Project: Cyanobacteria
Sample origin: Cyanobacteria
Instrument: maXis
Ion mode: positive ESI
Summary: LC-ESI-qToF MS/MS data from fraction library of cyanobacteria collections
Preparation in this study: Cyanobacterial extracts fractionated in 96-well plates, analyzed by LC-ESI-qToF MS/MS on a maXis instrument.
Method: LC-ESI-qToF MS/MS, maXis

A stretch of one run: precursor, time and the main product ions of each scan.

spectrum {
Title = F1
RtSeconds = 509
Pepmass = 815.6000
mass, rel. int.
109.0998, 61
346.1698, 67
414.2213, 55
419.2927, 999
420.2936, 341
421.2588, 60
421.2988, 190
437.1787, 53
437.2958, 69
438.3002, 58
460.3245, 104
465.2605, 58
465.2948, 68
541.2991, 58
704.9151, 62
722.8250, 53
730.7231, 61
815.5905, 237
}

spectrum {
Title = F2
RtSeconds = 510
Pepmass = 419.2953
mass, rel. int.
149.0209, 63
159.1163, 45
171.1219, 47
216.9150, 58
226.9527, 48
228.1129, 63
282.9474, 82
300.9315, 58
328.2266, 53
336.2621, 51
345.2597, 87
352.8976, 53
353.3202, 52
360.2337, 63
360.6644, 47
362.8639, 54
417.3006, 94
419.2914, 999
}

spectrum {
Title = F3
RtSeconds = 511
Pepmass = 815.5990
mass, rel. int.
224.9735, 51
342.9854, 48
379.0745, 50
380.2379, 47
385.0656, 48
418.2538, 59
419.2917, 999
419.3617, 74
420.2950, 252
421.2346, 51
421.2641, 51
421.2956, 74
437.3053, 58
438.3069, 89
461.3217, 52
625.5074, 49
811.9863, 55
815.5953, 301
}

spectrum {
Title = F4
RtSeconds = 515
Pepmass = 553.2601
mass, rel. int.
115.9631, 68
145.0294, 91
156.1378, 76
235.1449, 77
262.9229, 68
286.3221, 73
292.2767, 71
299.1939, 74
377.1859, 65
452.4116, 65
485.3326, 92
486.2363, 70
491.7421, 65
505.8281, 80
539.5137, 85
551.3171, 65
551.3837, 95
553.2551, 999
}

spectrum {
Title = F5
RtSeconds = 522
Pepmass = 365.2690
mass, rel. int.
110.0331, 68
148.0408, 84
157.1141, 81
177.1227, 84
179.7894, 74
222.1640, 74
223.1276, 78
226.9507, 109
234.1153, 73
235.1296, 999
236.1331, 89
249.1495, 69
278.0074, 94
339.9436, 71
347.2575, 293
363.1642, 74
363.2521, 76
365.2658, 678
}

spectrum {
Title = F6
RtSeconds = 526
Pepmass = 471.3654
mass, rel. int.
165.0888, 93
184.8877, 63
200.9540, 148
274.8837, 74
333.1598, 106
368.2369, 79
412.7485, 65
423.2426, 84
429.2663, 70
453.1314, 70
455.3499, 65
464.7200, 79
468.5551, 63
469.3869, 121
469.5292, 65
471.3630, 999
}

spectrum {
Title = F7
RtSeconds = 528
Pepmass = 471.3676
mass, rel. int.
132.9847, 66
177.1572, 80
200.9483, 82
217.1085, 76
232.1284, 91
237.1251, 65
267.1772, 63
306.2789, 76
309.0683, 74
362.8259, 79
385.2491, 55
431.1573, 71
446.2601, 60
468.3023, 79
468.5406, 105
469.2791, 52
471.3662, 999
}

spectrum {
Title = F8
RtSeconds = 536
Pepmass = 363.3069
mass, rel. int.
90.9772, 34
129.0684, 32
142.0771, 61
149.1334, 52
157.1025, 103
158.9635, 34
159.1145, 84
169.1034, 59
171.1179, 37
185.1231, 34
200.1534, 33
226.9504, 97
251.1814, 39
252.1813, 31
253.1906, 34
301.7190, 33
361.2851, 52
363.3040, 999
}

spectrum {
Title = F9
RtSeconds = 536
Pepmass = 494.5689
mass, rel. int.
220.1070, 43
220.9257, 40
226.9542, 69
242.2864, 34
247.1152, 35
252.9151, 34
268.2908, 37
295.1690, 41
337.3650, 34
351.2281, 34
362.9241, 34
377.2706, 42
423.2956, 36
453.3307, 121
468.7961, 39
470.3573, 42
472.2109, 36
494.5638, 999
}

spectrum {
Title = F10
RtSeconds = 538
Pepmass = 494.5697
mass, rel. int.
135.0816, 39
213.0194, 36
216.9444, 36
226.9525, 85
288.9218, 99
302.7885, 33
307.1087, 37
355.2047, 50
361.2015, 32
362.2273, 33
373.0075, 37
436.5094, 32
453.3367, 56
460.2730, 41
467.8145, 41
471.3252, 32
492.5513, 57
494.5646, 999
}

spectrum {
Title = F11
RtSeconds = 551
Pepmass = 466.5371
mass, rel. int.
139.1132, 84
147.0570, 87
185.9991, 65
215.0578, 86
242.2991, 78
266.1471, 65
301.1388, 68
345.2747, 68
351.8480, 70
371.8092, 92
395.2359, 89
407.8223, 68
419.2641, 86
422.3057, 71
423.3166, 78
432.2783, 94
452.8224, 81
466.5324, 999
}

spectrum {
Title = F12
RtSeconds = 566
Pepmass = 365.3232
mass, rel. int.
115.0540, 61
128.0644, 76
144.0938, 73
145.1008, 88
149.0259, 69
157.1007, 205
158.9621, 71
159.1198, 139
161.1237, 62
183.1168, 60
214.9148, 65
226.9505, 229
239.0694, 73
246.2278, 72
268.9534, 66
324.1900, 71
363.2853, 94
365.3192, 999
}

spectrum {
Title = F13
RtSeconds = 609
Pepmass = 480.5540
mass, rel. int.
106.9485, 68
195.1006, 79
207.9547, 72
226.9456, 88
228.2663, 75
256.2689, 77
269.1393, 83
288.9246, 79
414.2136, 61
441.3379, 72
442.3043, 68
444.3032, 69
444.8029, 69
457.2419, 63
459.8545, 63
476.8548, 63
478.3218, 72
480.5481, 999
}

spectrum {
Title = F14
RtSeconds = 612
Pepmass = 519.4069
mass, rel. int.
226.9570, 921
235.1340, 621
241.1123, 543
271.3116, 388
311.3433, 504
380.8201, 378
381.2941, 388
400.4001, 388
448.8454, 456
451.1887, 398
474.3327, 485
483.8338, 466
516.2933, 427
516.3566, 437
517.3204, 437
517.3712, 718
517.4697, 456
519.4076, 999
}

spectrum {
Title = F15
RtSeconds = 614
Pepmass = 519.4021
mass, rel. int.
196.9508, 390
217.1232, 290
226.9534, 539
270.3167, 241
284.2647, 411
305.1237, 248
321.2936, 574
330.8280, 298
339.2360, 312
382.8232, 262
420.3160, 248
457.1227, 319
473.3105, 397
476.2682, 269
517.3744, 411
519.3967, 999
}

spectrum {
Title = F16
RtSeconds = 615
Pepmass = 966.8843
mass, rel. int.
226.9509, 146
294.9463, 87
325.1692, 91
420.8063, 85
421.8848, 102
444.2575, 95
465.2399, 93
479.8415, 106
494.5638, 999
494.6708, 89
495.3025, 204
495.5660, 669
496.2932, 139
496.5661, 204
497.3105, 98
545.1457, 83
855.5868, 85
966.8822, 208
}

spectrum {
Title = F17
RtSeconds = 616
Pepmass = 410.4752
mass, rel. int.
145.1038, 328
157.1069, 328
159.1140, 999
173.1327, 383
179.1472, 344
185.1343, 351
189.1695, 344
191.0740, 437
221.1362, 305
227.1733, 351
301.1424, 656
305.8093, 414
340.3112, 297
380.1219, 390
395.3598, 562
396.3726, 617
408.3372, 375
408.8763, 305
}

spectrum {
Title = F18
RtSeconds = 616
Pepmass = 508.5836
mass, rel. int.
90.9774, 100
232.8967, 108
256.3043, 98
268.3044, 98
271.3154, 83
284.3288, 89
285.3433, 100
308.8904, 75
315.1942, 79
344.8387, 83
414.7896, 83
438.3206, 98
439.1461, 83
442.8881, 91
460.1668, 85
505.3118, 81
506.5497, 85
508.5825, 999
}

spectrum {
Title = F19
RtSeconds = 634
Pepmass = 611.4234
mass, rel. int.
145.0294, 54
158.9591, 57
226.9540, 53
336.9286, 59
362.9263, 68
457.2531, 167
524.8581, 53
543.3669, 54
545.1638, 64
569.0647, 58
569.3810, 999
570.3911, 169
571.3825, 162
591.7244, 66
608.3344, 66
608.9531, 56
609.4148, 58
611.4226, 294
}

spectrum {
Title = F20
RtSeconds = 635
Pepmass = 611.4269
mass, rel. int.
226.9510, 210
242.1476, 95
306.8990, 86
313.2820, 91
337.8486, 100
347.1712, 95
371.2534, 95
413.2346, 86
430.9019, 88
458.2646, 93
472.8908, 89
496.8492, 108
536.2786, 86
569.3804, 999
570.3817, 279
571.3878, 236
608.6346, 113
611.4263, 556
}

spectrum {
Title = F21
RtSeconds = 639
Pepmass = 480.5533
mass, rel. int.
200.9485, 30
226.2561, 28
226.9589, 40
278.9078, 28
298.9496, 34
320.8586, 27
341.1965, 37
365.8921, 30
371.1532, 41
411.1234, 41
441.3008, 63
442.1287, 27
444.1691, 38
445.2730, 37
447.7080, 29
475.5086, 30
478.9348, 32
480.5498, 999
}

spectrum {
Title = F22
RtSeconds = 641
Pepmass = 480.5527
mass, rel. int.
226.2651, 55
226.9512, 37
229.2749, 37
243.9407, 51
297.0291, 45
308.1874, 40
308.8901, 41
366.9055, 36
441.3058, 97
442.3039, 51
447.0615, 38
459.2958, 41
478.2729, 45
478.5218, 43
478.5548, 51
478.7257, 37
479.0132, 37
480.5492, 999
}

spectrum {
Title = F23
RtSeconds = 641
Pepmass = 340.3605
mass, rel. int.
184.8895, 135
192.9023, 75
298.3099, 64
303.3013, 66
321.3067, 55
322.3220, 133
338.3399, 161
340.3578, 999
}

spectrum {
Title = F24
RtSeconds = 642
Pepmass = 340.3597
mass, rel. int.
186.1349, 33
200.8583, 47
226.2502, 38
301.2151, 40
303.2980, 41
303.3361, 34
318.3964, 39
321.3153, 44
338.2838, 35
338.3440, 124
340.3577, 999
}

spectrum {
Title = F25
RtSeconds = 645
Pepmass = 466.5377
mass, rel. int.
135.0491, 24
172.1126, 22
178.1865, 20
226.9476, 34
242.2841, 28
243.2881, 24
252.8582, 25
315.2925, 27
318.8827, 19
320.8618, 19
350.9521, 21
355.2193, 22
362.9288, 40
383.8517, 24
400.1731, 19
449.8156, 19
464.4089, 20
466.5341, 999
}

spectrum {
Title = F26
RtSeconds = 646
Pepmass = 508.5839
mass, rel. int.
158.9665, 20
162.9479, 20
226.9528, 22
256.3010, 34
270.3172, 21
284.3321, 18
306.8895, 32
337.8594, 18
441.2945, 57
442.2938, 26
442.8873, 19
453.7931, 17
471.9048, 19
489.8069, 17
505.3229, 22
505.7644, 17
506.3461, 19
508.5801, 999
}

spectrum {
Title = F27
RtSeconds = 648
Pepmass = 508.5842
mass, rel. int.
164.7999, 21
190.9115, 25
226.9510, 50
254.2845, 22
256.2688, 41
256.2999, 31
306.8995, 49
374.0151, 20
439.1579, 18
441.2979, 75
442.2936, 29
469.7880, 20
471.1219, 24
484.3770, 18
501.8384, 24
504.1909, 22
506.5354, 32
508.5791, 999
}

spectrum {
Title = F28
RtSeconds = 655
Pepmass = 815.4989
mass, rel. int.
221.1134, 5
226.9502, 5
419.2399, 26
420.2411, 10
617.3636, 17
618.3668, 9
811.5424, 10
812.5408, 13
815.4929, 999
}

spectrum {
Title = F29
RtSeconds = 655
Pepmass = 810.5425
mass, rel. int.
107.0870, 58
125.0958, 224
139.1097, 77
143.0696, 70
146.1188, 50
163.1159, 49
181.1220, 585
182.1247, 103
199.1317, 640
200.1353, 71
221.1151, 56
226.9521, 56
397.2564, 71
398.2643, 51
419.2401, 352
617.3675, 300
618.3721, 54
810.5338, 999
}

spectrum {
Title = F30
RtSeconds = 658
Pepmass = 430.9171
mass, rel. int.
90.9755, 47
101.0629, 52
158.9656, 108
164.9894, 41
226.9511, 999
227.9554, 112
252.8752, 85
294.9405, 122
311.2991, 48
313.3067, 59
318.8692, 50
361.2352, 55
362.9062, 48
388.2952, 49
393.9712, 46
428.4060, 73
}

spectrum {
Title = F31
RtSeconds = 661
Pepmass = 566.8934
mass, rel. int.
52.0531, 88
158.9640, 330
200.9598, 85
226.8822, 96
226.9521, 999
227.9549, 91
254.2897, 83
282.3218, 93
294.9417, 250
310.9925, 93
362.9266, 735
430.9138, 451
431.9105, 115
452.8605, 81
521.5894, 91
564.3478, 96
564.8849, 110
565.3525, 96
}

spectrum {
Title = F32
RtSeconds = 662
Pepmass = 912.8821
mass, rel. int.
158.9654, 153
216.9301, 121
226.9539, 312
227.9560, 171
320.8626, 87
336.9200, 115
347.7834, 91
430.9019, 85
438.4961, 236
446.8793, 89
493.5629, 97
494.5656, 999
495.5670, 475
495.7762, 101
496.5772, 97
646.8177, 91
660.4649, 87
815.2748, 89
}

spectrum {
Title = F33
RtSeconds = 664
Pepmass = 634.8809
mass, rel. int.
158.9669, 405
226.9523, 570
282.3187, 112
294.8687, 97
362.9265, 761
364.9221, 117
422.7970, 108
430.9134, 999
432.8985, 95
466.1161, 114
482.8633, 121
498.9098, 183
501.7634, 101
520.9945, 106
537.5634, 123
566.8943, 121
569.3792, 176
629.8764, 114
}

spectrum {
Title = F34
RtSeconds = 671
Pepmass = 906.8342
mass, rel. int.
226.9511, 999
227.0619, 104
277.1552, 115
294.9362, 164
310.8834, 102
362.9225, 528
430.9066, 275
494.5668, 128
495.5567, 112
498.9068, 136
566.8931, 180
591.1673, 108
634.8774, 309
770.8386, 441
838.8087, 162
862.7084, 115
872.8339, 112
903.1399, 115
}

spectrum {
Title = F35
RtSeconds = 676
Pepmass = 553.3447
mass, rel. int.
441.2164, 48
497.2790, 999
498.2810, 443
499.2821, 51
}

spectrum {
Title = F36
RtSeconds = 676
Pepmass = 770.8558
mass, rel. int.
158.9638, 190
222.1882, 93
226.9517, 999
252.8745, 93
296.9984, 116
351.2548, 104
362.9266, 410
376.2321, 99
430.9164, 667
431.9132, 140
473.8394, 108
498.8979, 275
566.8834, 296
568.8962, 97
634.8784, 91
640.7624, 101
702.8598, 127
703.8757, 112
}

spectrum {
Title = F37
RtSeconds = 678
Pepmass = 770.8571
mass, rel. int.
158.9625, 404
226.9507, 999
235.1309, 107
294.9359, 150
301.1591, 125
348.2726, 103
351.1870, 103
362.9303, 312
363.9221, 105
430.9131, 488
472.9100, 103
498.9011, 527
499.8871, 117
566.8879, 213
567.8906, 103
634.8782, 230
703.8638, 105
767.5089, 113
}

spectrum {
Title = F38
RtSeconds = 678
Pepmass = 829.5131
mass, rel. int.
99.9891, 110
158.9631, 97
158.9806, 120
199.1298, 104
216.9223, 91
226.9480, 311
227.9523, 89
321.2933, 112
434.9011, 104
524.8131, 120
540.7204, 95
625.7360, 97
646.7426, 116
746.7950, 114
773.6895, 97
825.6868, 137
827.6914, 151
829.5079, 999
}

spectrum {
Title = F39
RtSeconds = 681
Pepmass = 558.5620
mass, rel. int.
158.9635, 98
220.1396, 63
226.9390, 71
226.9660, 83
228.9583, 71
250.1217, 73
352.7974, 66
352.9019, 98
425.1363, 103
441.2959, 64
444.8989, 86
488.7716, 73
520.5758, 103
526.3133, 79
529.9359, 76
555.3575, 71
555.8325, 83
558.5565, 999
}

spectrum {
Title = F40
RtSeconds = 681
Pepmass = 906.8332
mass, rel. int.
158.9626, 188
226.9507, 999
294.9374, 199
362.9259, 246
473.2208, 140
494.5660, 191
498.8989, 146
516.2395, 175
566.8863, 273
575.2666, 354
576.2664, 199
634.8815, 175
661.2963, 354
662.2991, 175
702.8608, 200
703.8873, 150
770.8510, 261
903.5587, 281
}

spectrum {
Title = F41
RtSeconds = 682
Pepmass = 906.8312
mass, rel. int.
226.9517, 999
294.9323, 98
362.9257, 439
430.9154, 183
458.1490, 92
473.2334, 101
488.2396, 101
498.8993, 173
515.2466, 123
566.8915, 125
575.2615, 298
634.8769, 207
661.3005, 167
662.2970, 151
702.8719, 128
770.8479, 103
903.5640, 185
904.5677, 270
}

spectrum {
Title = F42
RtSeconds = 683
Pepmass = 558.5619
mass, rel. int.
158.9628, 177
208.9551, 81
226.9502, 124
246.1313, 86
294.9445, 63
355.1189, 78
391.8802, 65
420.8923, 69
430.9268, 58
432.0099, 59
438.7626, 59
453.2805, 58
506.3528, 75
516.5258, 58
525.3441, 71
555.3418, 62
556.4968, 112
558.5577, 999
}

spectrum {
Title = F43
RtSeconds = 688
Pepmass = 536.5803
mass, rel. int.
95.0853, 61
125.0573, 63
137.0900, 58
162.9453, 57
226.9476, 62
284.3002, 109
290.2863, 58
308.9637, 62
316.7896, 57
321.8756, 58
368.3977, 58
384.7145, 67
397.1494, 62
453.7826, 58
470.3091, 57
534.3401, 76
534.5989, 60
536.5751, 999
}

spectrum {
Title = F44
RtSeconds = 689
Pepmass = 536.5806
mass, rel. int.
147.1174, 61
158.9683, 51
174.9680, 57
254.2530, 63
255.2568, 55
263.1295, 56
271.2758, 64
284.2926, 204
285.2948, 111
296.3400, 58
312.3207, 51
325.3127, 52
362.9286, 63
468.1161, 57
488.7985, 61
533.5483, 62
534.3701, 69
536.5789, 999
}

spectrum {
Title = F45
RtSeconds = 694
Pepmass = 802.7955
mass, rel. int.
91.9844, 112
184.0906, 116
226.9516, 999
294.9441, 132
352.8347, 130
362.9263, 500
427.8254, 94
430.9180, 105
498.8991, 107
566.8946, 130
570.3815, 116
634.8785, 125
666.8070, 125
702.8761, 105
753.2889, 101
770.8762, 146
799.4741, 96
800.5242, 94
}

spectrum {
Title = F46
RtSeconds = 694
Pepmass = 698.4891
mass, rel. int.
118.1186, 84
187.0976, 83
226.9529, 999
227.9570, 117
267.9753, 81
327.8740, 93
362.9269, 297
378.8970, 77
430.9183, 363
462.8777, 81
498.8975, 164
534.8646, 81
566.8904, 331
592.7909, 79
634.8751, 207
665.3794, 102
695.9160, 93
698.4868, 376
}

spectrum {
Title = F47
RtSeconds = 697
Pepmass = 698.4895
mass, rel. int.
158.9651, 306
212.1027, 84
226.9504, 999
277.1358, 78
277.1789, 86
294.9371, 158
301.0389, 88
352.8307, 80
354.9124, 99
362.9249, 166
430.9178, 192
431.9187, 133
498.8964, 181
566.8899, 348
615.4095, 86
634.8765, 215
644.2738, 103
696.6392, 86
}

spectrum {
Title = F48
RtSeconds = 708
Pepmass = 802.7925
mass, rel. int.
158.9633, 263
169.1931, 117
226.9519, 999
227.9539, 103
228.9557, 103
242.9286, 117
362.9297, 252
430.9119, 317
495.5766, 108
498.9056, 391
530.8259, 117
566.8928, 151
582.8742, 115
737.5085, 144
770.8341, 140
770.8758, 108
796.5331, 112
799.6256, 164
}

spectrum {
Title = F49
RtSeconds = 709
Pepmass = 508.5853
mass, rel. int.
196.2228, 20
226.9583, 21
252.8777, 24
262.8715, 22
269.2540, 24
270.3236, 30
301.0044, 21
301.9651, 21
329.8337, 33
352.7972, 21
371.1644, 21
439.1448, 40
441.2951, 38
469.3385, 24
474.8062, 20
505.1172, 21
506.5269, 20
508.5815, 999
}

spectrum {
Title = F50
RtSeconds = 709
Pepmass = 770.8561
mass, rel. int.
158.9649, 266
225.1350, 73
226.9518, 999
227.9570, 103
245.1797, 68
279.2339, 57
286.9897, 74
299.0634, 54
362.9266, 174
430.9160, 341
431.9210, 84
498.9004, 172
499.9058, 84
566.8846, 125
635.8676, 84
702.8669, 57
726.4913, 57
767.5914, 63
}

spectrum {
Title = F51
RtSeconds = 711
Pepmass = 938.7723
mass, rel. int.
226.9518, 999
227.9518, 194
362.9285, 171
379.9077, 123
430.9094, 185
498.8949, 222
514.2283, 130
526.2308, 213
543.2084, 133
556.8052, 140
558.2297, 183
585.2496, 203
613.2486, 149
634.8807, 155
641.2347, 146
644.2803, 128
662.8079, 135
702.8488, 254
}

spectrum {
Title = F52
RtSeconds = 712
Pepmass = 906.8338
mass, rel. int.
158.9636, 98
216.9266, 115
226.9506, 999
294.9349, 97
362.9269, 174
364.9252, 81
430.9117, 187
494.5659, 152
498.9079, 159
566.8850, 133
634.8771, 153
683.3846, 73
702.8569, 208
770.8478, 210
844.7042, 79
903.5722, 138
904.5549, 87
906.8392, 77
}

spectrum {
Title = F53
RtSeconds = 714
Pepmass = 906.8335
mass, rel. int.
159.0040, 107
227.0070, 999
295.0074, 132
341.4120, 79
363.0147, 234
431.0254, 159
461.3453, 72
494.6846, 75
500.0274, 96
520.3852, 71
567.0280, 84
571.8803, 70
635.0302, 107
703.0363, 82
704.0375, 102
771.0331, 171
772.0348, 75
839.0618, 93
}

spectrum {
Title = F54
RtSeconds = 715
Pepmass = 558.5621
mass, rel. int.
158.9969, 185
159.0145, 270
216.9767, 222
217.1410, 181
227.0062, 999
242.9037, 205
284.3205, 185
285.2174, 210
352.9853, 266
353.1794, 193
354.9873, 238
359.0380, 181
420.9865, 322
431.0162, 302
555.5073, 185
555.9689, 181
556.4600, 201
556.6718, 262
}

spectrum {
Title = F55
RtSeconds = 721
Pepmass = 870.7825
mass, rel. int.
57.9828, 76
158.9635, 174
168.0169, 77
226.9497, 999
228.9553, 170
294.9366, 79
352.8451, 84
362.9248, 251
420.8780, 103
430.9121, 363
431.9161, 138
457.1735, 86
566.8898, 189
567.8921, 81
702.8709, 96
832.7554, 88
866.7468, 76
867.5636, 100
}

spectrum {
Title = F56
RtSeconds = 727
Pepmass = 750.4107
mass, rel. int.
158.9622, 122
226.9520, 148
316.0663, 67
362.9265, 94
441.2949, 72
444.9231, 72
456.8407, 72
478.0538, 70
482.9926, 74
494.5597, 199
709.3763, 999
710.3792, 342
711.3765, 540
712.3787, 269
713.3809, 139
746.8483, 179
747.8405, 84
748.8557, 99
}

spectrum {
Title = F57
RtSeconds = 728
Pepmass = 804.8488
mass, rel. int.
146.1219, 100
158.9595, 144
226.9508, 999
233.8539, 93
237.1525, 118
362.9257, 447
380.9598, 91
430.9173, 216
446.2431, 81
492.5629, 84
498.8898, 186
566.8897, 83
634.8709, 209
635.8735, 97
635.9086, 79
737.0045, 84
770.8411, 84
771.6481, 93
}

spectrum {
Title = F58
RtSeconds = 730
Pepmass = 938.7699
mass, rel. int.
158.9610, 151
226.9509, 999
312.9116, 94
362.9225, 342
366.8952, 100
408.2159, 123
422.8740, 100
430.9114, 476
498.8996, 167
537.2319, 100
566.9127, 96
567.8969, 123
634.8839, 173
812.8085, 129
833.8817, 133
834.8303, 98
838.8556, 157
865.9033, 123
}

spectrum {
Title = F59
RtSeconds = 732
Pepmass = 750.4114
mass, rel. int.
685.4379, 77
693.3428, 54
694.3484, 42
695.3430, 48
709.3798, 999
710.3837, 456
711.3790, 572
712.3832, 216
713.3873, 66
750.4106, 74
}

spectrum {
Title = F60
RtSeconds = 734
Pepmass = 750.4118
mass, rel. int.
226.9505, 81
685.4346, 196
686.4376, 94
693.3492, 64
694.3558, 54
695.3431, 46
709.3816, 999
710.3831, 514
711.3820, 598
712.3840, 221
713.3856, 71
750.4059, 53
}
